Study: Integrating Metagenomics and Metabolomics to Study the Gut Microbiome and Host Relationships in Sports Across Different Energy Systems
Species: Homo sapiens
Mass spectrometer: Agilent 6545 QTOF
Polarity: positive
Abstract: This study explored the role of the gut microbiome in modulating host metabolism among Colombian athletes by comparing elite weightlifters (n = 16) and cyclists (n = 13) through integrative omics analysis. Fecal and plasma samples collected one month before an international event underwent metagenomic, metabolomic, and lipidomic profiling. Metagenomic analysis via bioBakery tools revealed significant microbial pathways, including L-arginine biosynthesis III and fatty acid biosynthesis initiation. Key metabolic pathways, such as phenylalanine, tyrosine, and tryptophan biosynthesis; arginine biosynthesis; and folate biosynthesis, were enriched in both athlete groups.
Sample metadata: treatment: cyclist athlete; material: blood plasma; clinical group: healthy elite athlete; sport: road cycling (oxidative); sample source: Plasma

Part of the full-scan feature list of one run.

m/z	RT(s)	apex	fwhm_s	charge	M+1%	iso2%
58.998	32	1.2e4	3	-	-	-
588.814	33	4.4e4	4	-	-	-
68.982	33	4.3e4	3	-	-	-
604.790	33	3.9e4	4	-	-	-
67.998	33	2.9e4	3	-	-	-
86.993	33	2.2e4	3	-	-	-
84.960	33	1.5e4	3	-	-	-
71.952	33	1.5e4	3	-	-	-
110.009	33	9.8e3	3	-	-	-
90.977	34	1.4e4	3	-	-	-
158.964	34	1.2e4	5	-	-	-
96.922	35	2.4e4	4	-	-	-
112.896	36	9.6e4	4	-	-	-
114.893	36	4.8e4	4	-	-	-
403.008	36	3.2e4	5	-	-	-
140.069	36	1.6e4	3	-	-	-
191.041	36	1.3e4	5	-	-	-
104.108	37	6.0e4	4	1	4	-
381.026	37	4.0e4	4	1	10	-
418.982	37	2.7e4	5	-	-	-
203.053	37	1.8e4	4	-	-	-
412.973	37	1.1e4	4	-	-	-
337.062	38	2.0e5	4	1	12	-
118.087	38	2.0e5	4	1	7	-
162.113	38	1.4e5	4	1	7	-
353.036	38	8.6e4	4	1	13	8
359.044	38	8.5e4	4	1	12	-
375.018	38	4.1e4	3	-	-	-
651.135	38	3.5e4	3	1	22	-
667.108	38	1.8e4	3	-	-	-
103.039	38	1.5e4	4	-	-	-
102.092	38	1.4e4	4	-	-	-
315.081	39	9.2e5	5	1	13	2
144.102	39	1.5e5	4	1	8	-
629.153	39	6.7e4	4	1	21	-
204.123	39	6.0e4	4	1	9	-
331.054	39	5.5e4	5	1	15	8
182.043	39	1.8e4	5	1	6	-
645.126	39	1.7e4	4	1	22	17
257.075	39	1.6e4	5	-	-	-
169.036	39	1.5e4	4	-	-	-
316.117	39	1.1e4	5	-	-	-
229.155	40	1.9e4	4	1	11	-
660.082	40	1.1e4	6	1	43	12
160.061	41	1.2e6	11	1	9	1
132.066	41	7.3e5	10	1	7	1
293.099	41	6.6e5	10	1	12	3
114.055	41	3.0e5	10	1	6	1
247.093	41	1.1e5	10	1	11	2
86.060	41	6.1e4	10	1	4	1
952.172	41	2.1e4	6	1	41	15
74.060	41	1.8e4	10	-	-	-
101.047	41	1.7e4	10	-	-	-
623.135	41	1.2e4	8	1	22	11
968.145	41	9.8e3	6	1	36	20
930.190	42	5.6e4	8	1	34	14
102.055	42	3.9e4	12	1	5	-
638.100	42	2.7e4	10	1	32	-
56.050	42	1.4e4	11	1	5	-
317.056	44	1.1e4	25	1	20	-
169.036	47	1.4e5	4	-	-	-
204.124	47	5.8e4	4	1	12	-
346.010	47	2.8e4	5	-	-	-
141.041	47	2.6e4	4	-	-	-
152.009	47	2.3e4	4	-	-	-
137.046	47	2.2e4	6	1	9	-
302.020	47	1.9e4	25	1	22	-
144.102	47	1.0e4	4	-	-	-
121.040	47	1.0e4	3	-	-	-
347.016	48	1.1e4	19	1	15	-
136.076	49	1.6e5	4	1	8	-
123.044	49	1.0e5	4	1	8	-
119.049	49	7.7e4	4	1	8	-
147.044	49	2.2e4	4	1	8	-
77.039	49	2.0e4	4	-	-	-
165.055	49	1.9e4	4	-	-	-
95.049	49	1.7e4	4	-	-	-
121.065	49	1.2e4	4	-	-	-
103.054	49	1.0e4	3	-	-	-
153.066	54	1.2e4	5	1	11	-
229.155	57	3.6e4	7	1	12	3
218.139	59	1.5e4	7	1	12	-
100.076	80	3.2e4	5	1	6	-
118.065	81	1.3e4	7	-	-	-
120.081	82	6.3e5	6	1	10	-
103.055	82	2.6e5	6	1	10	1
77.039	82	5.9e4	6	1	8	1
107.049	82	2.1e4	6	1	11	-
95.049	82	1.2e4	6	1	7	-
119.073	82	1.1e4	6	-	-	-
166.087	83	1.4e4	7	1	14	-
181.072	100	2.0e4	7	1	10	-
126.092	119	1.2e4	7	1	14	-
78.997	120	1.2e4	380	-	-	-
72.937	126	2.5e4	548	-	-	-
923.013	133	2.3e4	554	1	19	-
922.010	139	1.1e5	556	-	-	-
188.071	148	5.6e5	5	1	13	1
146.060	148	3.2e5	5	1	9	1
118.065	148	2.4e5	5	1	9	-
144.081	148	2.1e5	5	1	11	-
132.081	148	9.3e4	5	1	10	-
143.073	148	8.8e4	5	-	-	-
159.092	148	7.6e4	5	1	15	1
205.097	148	7.2e4	5	1	12	1
170.060	148	6.3e4	5	1	15	-
117.057	148	5.7e4	5	-	-	-
142.065	148	5.6e4	5	-	-	-
115.054	148	5.1e4	6	1	14	-
130.065	148	4.9e4	6	1	15	-
117.070	148	2.5e4	5	-	-	-
160.075	148	1.8e4	5	1	19	-
121.051	163	1.4e4	471	-	-	-
188.071	177	5.3e4	4	1	11	-
146.060	177	1.5e4	5	1	14	-
144.081	177	9.4e3	5	1	13	16
195.088	190	1.1e4	4	-	-	-
105.034	193	3.6e4	5	1	9	-
77.039	193	2.9e4	5	1	6	-
585.375	193	1.1e4	9	-	-	-
246.170	193	1.1e4	4	1	18	-
130.050	200	3.6e4	4	1	6	-
287.101	200	1.3e4	4	1	21	-
99.948	217	1.2e4	395	-	-	-
319.166	244	1.9e4	4	-	-	-
453.344	270	1.0e4	5	1	33	-
304.212	275	1.3e4	4	1	24	-
130.065	277	1.1e4	4	1	17	-
130.065	317	6.9e4	4	1	14	-
98.984	321	2.8e4	14	-	-	-
601.267	323	1.0e4	4	1	54	-
286.202	327	3.2e4	5	1	14	4
585.272	332	5.0e5	4	1	36	7
299.139	332	1.5e4	4	-	-	-
300.147	332	1.3e4	4	-	-	-
285.124	332	1.2e4	4	-	-	-
568.244	332	9.7e3	4	-	-	-
286.202	335	1.2e4	4	1	21	-
130.065	372	1.5e4	4	1	6	-
310.202	377	2.0e4	4	1	19	-
363.217	378	4.7e4	4	1	28	4
288.218	380	2.0e4	4	-	-	-
271.206	420	1.0e4	3	1	27	-
314.233	435	1.7e4	6	1	22	-
314.233	449	2.2e4	4	1	13	-
181.086	451	6.2e4	4	1	12	-
948.225	452	1.1e4	9	1	8	-
948.081	452	1.0e4	9	-	-	-
829.698	453	1.2e4	11	-	-	-
829.824	453	1.1e4	8	-	-	-
829.573	453	9.8e3	10	2	77	-
299.139	454	1.3e4	6	1	30	-
585.273	455	8.9e5	4	1	38	8
586.322	455	3.2e4	5	-	-	-
568.245	455	1.2e4	4	1	45	-
285.124	455	1.1e4	4	1	22	-
585.271	468	1.2e4	5	1	44	-
316.248	471	4.8e4	5	1	20	-
158.154	481	3.9e4	5	1	9	-
102.091	481	9.9e3	5	1	14	-
512.335	494	2.0e4	7	1	31	-
240.233	512	2.8e4	5	1	13	-
343.296	512	1.7e4	5	1	22	-
986.059	515	1.5e4	7	-	-	-
986.394	515	1.3e4	7	-	-	-
985.946	515	1.0e4	9	3	136	-
1093.307	516	1.5e4	7	-	-	-
1093.432	516	1.4e4	8	-	-	-
1093.182	516	1.4e4	8	1	10	-
288.290	517	6.4e4	5	-	-	-
583.256	517	2.2e4	4	1	37	-
979.725	518	5.4e4	8	1	6	-
979.613	518	4.4e4	8	3	118	-
881.953	518	1.2e4	8	-	-	-
882.055	518	1.1e4	8	-	-	-
882.153	518	1.1e4	6	-	-	-
979.391	518	1.1e4	8	-	-	-
881.753	518	9.6e3	7	2	72	-
1086.180	519	5.4e4	8	-	-	-
980.058	519	4.7e4	9	-	-	-
1085.930	519	4.1e4	9	2	101	-
1086.556	519	2.9e4	8	-	-	-
979.501	519	2.5e4	8	3	236	-
965.496	519	2.1e4	8	-	-	-
1086.681	519	2.0e4	10	-	-	-
980.391	519	1.5e4	9	-	-	-
1086.306	520	5.8e4	8	-	-	-
1086.055	520	5.3e4	8	-	-	-
1085.804	520	2.7e4	7	1	39	-
633.256	520	2.5e4	5	1	33	-
965.384	520	1.8e4	7	3	119	-
965.830	520	1.5e4	9	-	-	-
585.271	520	1.3e4	5	1	43	-
1085.679	521	1.2e4	8	-	-	-
965.272	521	1.0e4	7	3	211	-
288.290	522	1.4e5	5	1	18	2
1087.312	528	3.6e4	9	1	5	-
1087.061	528	2.6e4	9	2	106	-
1087.687	528	2.1e4	8	-	-	-
1086.936	528	1.7e4	9	2	183	-
